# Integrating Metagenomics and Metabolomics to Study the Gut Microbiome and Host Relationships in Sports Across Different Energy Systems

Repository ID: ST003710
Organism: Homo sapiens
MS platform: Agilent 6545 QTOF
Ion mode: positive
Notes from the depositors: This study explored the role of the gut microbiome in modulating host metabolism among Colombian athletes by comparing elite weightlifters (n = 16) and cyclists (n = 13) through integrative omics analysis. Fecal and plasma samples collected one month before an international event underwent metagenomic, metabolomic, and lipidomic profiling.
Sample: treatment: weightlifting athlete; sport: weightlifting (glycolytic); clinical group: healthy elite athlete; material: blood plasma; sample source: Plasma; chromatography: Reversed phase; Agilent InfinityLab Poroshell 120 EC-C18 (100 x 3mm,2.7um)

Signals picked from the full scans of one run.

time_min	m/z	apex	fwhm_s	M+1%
13.92	521.422	1.3e3	6	-
13.94	880.479	5.1e3	42	59
13.94	158.155	1.7e3	29	-
13.94	864.482	1.6e3	6	-
13.94	779.539	1.5e3	19	-
13.94	599.505	1.5e3	13	-
13.94	288.255	1.4e3	8	-
13.94	570.457	1.3e3	20	-
13.94	409.332	1.2e3	5	-
13.94	821.620	1.2e3	28	-
13.96	904.478	7.4e3	40	-
13.96	536.407	5.9e3	6	42
13.96	781.619	1.7e3	18	-
13.96	675.543	1.5e3	22	-
13.96	821.587	1.3e3	28	80
13.96	865.529	1.3e3	27	-
13.96	847.545	1.2e3	10	-
13.96	651.473	1.2e3	9	-
13.97	479.371	4.0e3	4	40
13.97	796.526	3.9e3	26	-
13.97	822.536	2.2e3	15	-
13.97	706.477	2.2e3	7	-
13.97	463.340	1.9e3	10	-
13.97	922.465	1.5e3	37	-
13.97	725.557	1.3e3	10	-
13.97	812.544	1.2e3	28	-
13.97	716.567	1.2e3	11	-
13.97	79.938	1.2e3	9	-
13.99	116.972	4.7e3	65	-
13.99	796.583	3.6e3	8	56
13.99	906.489	3.1e3	45	58
13.99	406.330	2.2e3	43	-
13.99	769.558	2.1e3	8	-
13.99	717.556	2.0e3	49	-
13.99	824.558	1.9e3	20	66
13.99	924.486	1.3e3	8	-
14.01	450.319	5.0e3	4	-
14.01	386.399	3.2e3	5	-
14.01	427.304	3.1e3	4	-
14.01	428.338	3.0e3	4	-
